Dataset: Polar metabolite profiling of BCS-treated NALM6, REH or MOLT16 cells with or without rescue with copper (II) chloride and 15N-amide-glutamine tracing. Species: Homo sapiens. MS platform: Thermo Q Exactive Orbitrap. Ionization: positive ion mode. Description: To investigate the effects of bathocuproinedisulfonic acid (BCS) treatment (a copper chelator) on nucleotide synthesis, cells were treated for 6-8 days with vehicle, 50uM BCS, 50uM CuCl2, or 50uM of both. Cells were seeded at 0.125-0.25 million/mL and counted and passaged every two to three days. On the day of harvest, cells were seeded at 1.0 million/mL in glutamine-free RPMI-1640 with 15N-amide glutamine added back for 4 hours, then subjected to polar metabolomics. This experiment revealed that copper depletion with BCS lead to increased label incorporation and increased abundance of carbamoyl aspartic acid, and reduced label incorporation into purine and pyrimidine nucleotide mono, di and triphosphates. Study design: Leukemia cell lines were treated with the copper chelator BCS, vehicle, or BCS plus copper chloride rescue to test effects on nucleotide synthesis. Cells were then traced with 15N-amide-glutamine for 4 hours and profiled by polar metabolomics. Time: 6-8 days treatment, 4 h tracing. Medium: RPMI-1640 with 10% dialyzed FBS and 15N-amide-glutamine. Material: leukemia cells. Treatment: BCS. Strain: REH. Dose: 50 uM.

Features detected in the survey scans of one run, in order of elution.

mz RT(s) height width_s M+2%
310.112 597 4.0e5 33 -
155.011 597 3.5e5 15 -
250.998 597 2.9e5 12 -
315.079 597 2.6e5 13 -
214.048 597 2.5e5 13 -
158.097 597 2.4e5 585 -
272.999 597 2.4e5 15 -
153.066 597 2.2e5 41 -
251.185 597 1.8e5 23 -
309.078 597 1.5e5 10 -
760.577 597 1.5e5 23 -
181.061 597 1.4e5 16 -
488.042 597 1.3e5 7 -
316.113 597 1.2e5 9 -
327.007 597 1.1e5 22 -
216.087 598 5.8e5 25 -
953.148 598 3.1e5 12 -
74.024 598 2.4e5 13 -
277.054 598 2.1e5 20 -
234.097 598 2.0e5 47 -
441.059 598 1.9e5 15 -
295.101 598 1.7e5 12 -
276.195 598 1.6e5 23 -
423.124 598 1.3e5 13 -
124.039 598 1.2e5 31 -
184.108 598 1.0e5 9 -
489.114 600 5.6e5 12 -
397.068 600 4.9e5 16 -
338.083 600 3.7e5 15 -
982.142 600 2.9e5 16 -
431.074 600 2.8e5 20 -
198.076 600 2.7e5 28 -
671.075 600 1.5e5 16 -
130.159 600 1.5e5 35 -
378.102 600 1.3e5 15 -
203.103 600 1.2e5 16 -
419.093 600 1.1e5 13 -
214.071 601 8.8e5 19 -
180.066 601 6.7e5 17 -
448.047 601 5.0e5 15 -
367.015 601 3.2e5 12 -
413.064 601 2.9e5 19 -
239.149 601 2.7e5 591 -
195.123 601 2.7e5 545 -
215.016 601 2.4e5 7 -
168.066 601 2.3e5 42 -
238.092 601 2.2e5 48 -
382.144 601 2.2e5 26 -
279.081 601 2.1e5 19 -
379.058 601 2.0e5 16 -
361.134 601 2.0e5 38 -
243.060 601 1.7e5 26 -
187.024 601 1.6e5 12 -
150.027 601 1.4e5 26 -
350.088 601 1.4e5 25 -
143.034 601 1.1e5 9 -
72.044 603 3.7e5 10 -
154.050 603 2.3e5 28 -
346.069 603 1.6e5 10 -
461.358 603 1.6e5 28 -
102.128 603 1.5e5 28 -
256.105 603 1.3e5 7 -
229.199 603 1.3e5 26 -
122.097 604 8.2e5 163 -
602.156 604 4.9e5 16 -
158.154 605 8.8e5 116 -
341.062 605 6.3e5 12 -
277.149 605 4.2e5 12 -
321.053 605 4.1e5 15 -
344.107 605 3.5e5 48 -
279.158 605 2.8e5 606 -
315.058 605 2.5e5 16 -
259.033 605 2.3e5 15 -
97.028 605 2.2e5 13 -
170.097 605 1.6e5 557 -
170.118 605 1.5e5 33 -
228.195 607 7.6e5 482 -
273.118 607 7.0e5 15 -
499.063 607 6.9e5 19 -
292.113 607 5.6e5 41 -
205.082 607 4.9e5 29 -
215.102 607 4.9e5 23 -
302.086 607 4.2e5 16 -
289.102 607 2.8e5 86 -
792.124 607 2.3e5 10 -
494.125 607 2.1e5 39 -
461.065 607 1.9e5 22 -
110.071 607 1.5e5 16 -
315.173 607 1.2e5 15 -
175.072 607 1.2e5 17 -
166.127 608 8.3e5 17 -
166.015 608 8.1e5 23 -
74.024 608 4.8e5 25 -
166.048 608 2.3e5 16 -
298.044 608 1.4e5 12 -
146.165 608 1.2e5 12 -
287.158 608 1.2e5 6 -
178.159 608 1.1e5 13 -
186.096 608 9.3e4 10 -
481.119 610 7.7e5 10 -
338.037 610 6.2e5 15 -
166.061 610 6.2e5 19 -
391.134 610 2.4e5 32 -
626.109 610 2.0e5 9 -
314.052 610 1.9e5 12 -
627.107 610 1.8e5 7 -
270.044 610 1.8e5 15 -
86.060 610 1.7e5 48 -
276.118 611 4.0e5 16 -
138.055 611 3.7e5 38 -
450.018 611 1.6e5 13 -
183.077 611 1.5e5 19 -
73.028 611 1.2e5 9 -
429.124 611 1.0e5 9 -
72.044 613 8.4e5 15 -
177.087 613 7.6e5 25 -
608.089 613 4.7e5 16 -
259.092 613 3.7e5 20 -
365.118 613 3.1e5 36 -
775.141 613 2.5e5 10 -
774.144 613 1.7e5 9 -
194.085 613 1.5e5 13 -
128.144 613 1.4e5 15 -
292.102 613 1.3e5 41 -
296.063 614 8.1e5 20 -
429.058 614 7.5e5 17 -
204.087 614 6.1e5 16 -
305.097 614 5.4e5 38 -
341.096 614 3.9e5 23 -
631.065 614 3.4e5 9 -
189.087 614 1.5e5 10 -
103.039 614 1.4e5 15 -
350.107 614 1.2e5 7 -
241.081 614 1.2e5 19 -
265.102 616 5.0e5 56 -
385.069 616 2.9e5 15 -
235.056 616 2.9e5 26 -
166.085 616 2.8e5 23 -
166.095 616 2.6e5 17 -
166.051 616 2.1e5 13 -
311.107 616 1.9e5 45 -
335.096 616 1.7e5 47 -
347.107 616 1.6e5 41 -
256.263 616 1.3e5 12 -
312.091 616 1.1e5 15 -
384.093 617 4.1e5 16 -
487.140 617 3.7e5 19 -
447.070 617 3.4e5 22 -
148.054 617 2.2e5 33 -
410.072 617 2.1e5 13 -
352.099 617 2.0e5 9 -
258.079 617 1.9e5 44 -
270.102 617 1.5e5 94 -
386.118 619 4.6e5 20 -
323.107 619 3.9e5 17 -
277.115 619 3.4e5 16 -
254.086 619 3.2e5 19 -
379.096 619 2.8e5 20 -
366.083 619 2.8e5 26 -
757.082 619 2.4e5 15 -
129.018 619 2.3e5 17 -
279.090 619 2.2e5 38 -
358.097 619 2.1e5 29 -
197.104 619 1.9e5 59 -
200.056 619 1.9e5 54 -
131.118 619 1.8e5 26 -
215.055 619 1.8e5 20 -
335.107 619 1.8e5 38 -
402.101 619 1.4e5 12 -
404.128 619 1.3e5 79 -
391.097 619 1.3e5 33 -
356.129 620 7.1e5 13 -
228.071 620 6.2e5 12 -
221.077 620 5.5e5 38 -
360.112 620 5.1e5 13 -
431.092 620 5.0e5 20 -
433.108 620 3.8e5 13 -
301.065 620 3.2e5 17 -
409.089 620 3.1e5 13 -
400.088 620 2.7e5 15 -
157.013 620 2.6e5 16 -
577.089 620 2.4e5 15 -
286.055 620 2.4e5 28 -
433.038 620 2.4e5 12 -
451.049 620 2.1e5 12 -
469.129 620 2.1e5 22 -
349.134 620 1.9e5 15 -
148.056 620 1.8e5 13 -
143.045 620 1.6e5 54 -
214.035 620 1.5e5 12 -
176.056 620 1.4e5 25 -
244.081 620 1.4e5 45 -
680.474 620 1.4e5 88 -
476.114 620 1.4e5 16 -
126.019 620 1.3e5 12 -
495.109 620 1.3e5 10 -
360.091 620 1.2e5 15 -
397.108 620 1.2e5 12 -
366.101 620 1.1e5 16 -
304.065 621 9.1e5 26 -
88.076 621 7.1e5 293 -
258.060 621 5.6e5 19 -
146.045 621 5.4e5 20 -
260.076 621 5.1e5 57 -
449.103 621 4.9e5 17 -
407.117 621 4.3e5 16 -
405.112 621 3.3e5 23 -
274.055 621 3.1e5 22 -
309.092 621 3.0e5 19 -
289.066 621 2.8e5 16 -
132.029 621 2.5e5 16 -
223.092 621 2.4e5 31 -
516.112 621 2.3e5 6 -
175.024 621 1.9e5 9 -
227.183 621 1.7e5 540 -
137.071 621 1.7e5 63 -
406.097 621 1.6e5 34 -
348.091 621 1.5e5 32 -
118.050 621 1.3e5 16 -
277.079 621 1.2e5 9 -
380.166 621 1.1e5 144 -
197.056 621 1.1e5 22 -
245.194 621 1.1e5 43 -
285.071 623 8.6e5 13 -
239.066 623 8.4e5 39 -
173.056 623 6.6e5 22 -
131.034 623 6.3e5 19 -
156.029 623 5.8e5 20 -
203.067 623 5.8e5 26 -
351.102 623 5.8e5 26 -
236.124 623 5.6e5 17 -
128.034 623 5.5e5 20 -
428.082 623 5.5e5 13 -
112.039 623 4.5e5 29 -
365.067 623 4.2e5 20 -
344.057 623 3.6e5 23 -
234.061 623 3.6e5 19 -
407.094 623 3.5e5 15 -
235.092 623 3.5e5 16 -
177.066 623 3.4e5 13 -
402.086 623 3.1e5 9 -
310.123 623 3.0e5 12 -
421.108 623 2.9e5 32 -
195.077 623 2.7e5 29 -
242.066 623 2.5e5 28 -
227.066 623 2.2e5 23 -
405.124 623 2.1e5 35 -
217.082 623 2.0e5 55 -
701.084 623 2.0e5 7 -
138.043 623 1.9e5 10 -
255.008 623 1.9e5 17 -
256.030 623 1.8e5 16 -
216.050 623 1.7e5 13 -
437.103 623 1.7e5 15 -
460.119 623 1.6e5 17 -
144.029 623 1.5e5 17 -
377.117 623 1.5e5 23 -
197.045 623 1.5e5 25 -
103.058 623 1.4e5 23 -
393.113 623 1.1e5 25 -
137.046 624 9.3e5 13 -
367.097 624 9.1e5 66 -
276.070 624 9.0e5 28 -
164.056 624 8.9e5 13 -
213.048 624 8.6e5 13 -
206.066 624 8.1e5 15 -
306.081 624 6.5e5 23 -
324.091 624 6.0e5 26 -
308.097 624 5.3e5 29 -
187.072 624 4.6e5 23 -
354.102 624 3.6e5 35 -
155.045 624 3.4e5 26 -
259.055 624 3.3e5 20 -
239.139 624 2.9e5 540 -
141.018 624 2.9e5 16 -
215.016 624 2.8e5 16 -
232.042 624 2.7e5 16 -
419.092 624 2.5e5 19 -
367.016 624 2.3e5 9 -
374.118 624 1.9e5 36 -
423.124 624 1.7e5 73 -
426.123 624 1.7e5 36 -
452.103 624 1.7e5 31 -
182.045 624 1.6e5 19 -
272.076 624 1.6e5 19 -
249.000 624 1.5e5 7 -
295.084 624 1.4e5 34 -
368.081 626 8.6e5 31 -
171.113 626 8.5e5 72 -
390.063 626 8.2e5 28 -
332.060 626 8.0e5 31 -
235.105 626 7.9e5 19 -
307.076 626 6.9e5 15 -
373.029 626 6.2e5 13 -
264.071 626 4.8e5 43 -
273.071 626 4.8e5 19 -
290.086 626 4.5e5 18 -
248.076 626 3.7e5 32 -
491.090 626 2.8e5 29 -
305.049 626 2.5e5 19 -
350.050 626 2.4e5 13 -
463.119 626 2.4e5 22 -
371.035 626 2.2e5 15 -
378.102 626 2.0e5 31 -
359.107 626 1.8e5 26 -
496.093 626 1.8e5 10 -
249.071 626 1.8e5 20 -
150.128 626 1.6e5 98 -
394.096 626 1.5e5 16 -
394.108 626 1.5e5 7 -
158.045 627 5.0e5 22 -
363.053 627 3.9e5 19 -
247.055 627 3.6e5 19 -
262.102 627 3.3e5 35 -
415.118 627 3.1e5 20 -
186.040 627 2.8e5 15 -
272.087 627 2.7e5 23 -
140.034 627 2.1e5 34 -
408.112 627 1.9e5 69 -
277.066 627 1.5e5 19 -
323.059 627 1.5e5 29 -
355.097 627 1.4e5 21 -
193.082 627 1.2e5 9 -
281.097 627 1.2e5 12 -
345.042 627 1.1e5 44 -
411.104 629 8.8e5 50 -
350.118 629 8.5e5 15 -
168.029 629 6.6e5 13 -
230.113 629 2.7e5 54 -
353.106 629 2.1e5 50 -
139.050 629 1.5e5 110 -
302.086 629 1.2e5 10 -
110.071 629 1.1e5 34 -
358.087 629 1.1e5 7 -
456.080 630 2.1e5 12 -
212.056 630 1.8e5 22 -
169.013 630 1.7e5 12 -
243.060 630 1.5e5 16 -
364.086 630 1.4e5 25 -
444.079 632 5.0e5 16 -
97.028 632 4.7e5 19 -
246.985 632 4.2e5 16 -
607.101 632 3.5e5 13 -
338.050 632 2.2e5 16 -
337.134 632 1.7e5 18 -
395.091 632 1.7e5 23 -
435.123 632 1.3e5 32 -
234.077 632 1.1e5 24 -
190.108 632 1.0e5 46 -
253.008 633 3.2e5 13 -
218.077 633 2.1e5 13 -
171.040 633 1.6e5 21 -
213.016 633 1.6e5 10 -
394.044 633 1.3e5 12 -
461.015 633 1.3e5 10 -
339.121 633 1.0e5 31 -
560.134 633 1.0e5 24 -
290.240 633 9.5e4 31 -
247.092 635 7.6e5 6 -
116.071 635 5.2e5 6 -
345.055 635 2.1e5 19 -
164.103 635 1.9e5 10 -
439.019 635 1.5e5 9 -
203.103 635 1.3e5 22 -
383.092 635 1.3e5 19 -
194.118 635 1.2e5 74 -
369.084 635 1.1e5 9 -
147.092 635 1.0e5 37 -
251.087 636 3.5e5 10 -
246.060 636 2.3e5 41 -
209.003 636 2.2e5 22 -
329.084 636 1.3e5 13 -
184.066 636 1.3e5 9 -
128.144 636 1.2e5 152 -
183.040 636 9.5e4 16 -
81.045 636 8.8e4 161 -
371.128 638 8.3e5 35 16
201.051 638 3.0e5 13 -
220.093 638 1.3e5 34 -
172.024 638 1.1e5 13 -
146.981 638 9.3e4 241 -
362.118 638 8.4e4 18 -
243.026 639 7.8e5 13 -
484.096 639 6.3e5 16 -
283.018 639 5.4e5 13 -
475.095 639 2.4e5 37 -
288.118 639 2.1e5 40 -
248.087 639 2.0e5 19 -
444.379 639 1.5e5 187 -
375.089 639 1.5e5 35 -
260.052 639 1.2e5 12 -
302.243 639 1.2e5 28 -
377.165 639 9.6e4 24 -
370.077 639 9.2e4 10 -
333.104 640 2.6e5 15 -
206.114 640 2.6e5 21 -
390.102 640 2.1e5 38 -
357.054 640 2.0e5 12 -
626.116 640 1.9e5 18 -
145.050 640 1.7e5 12 -
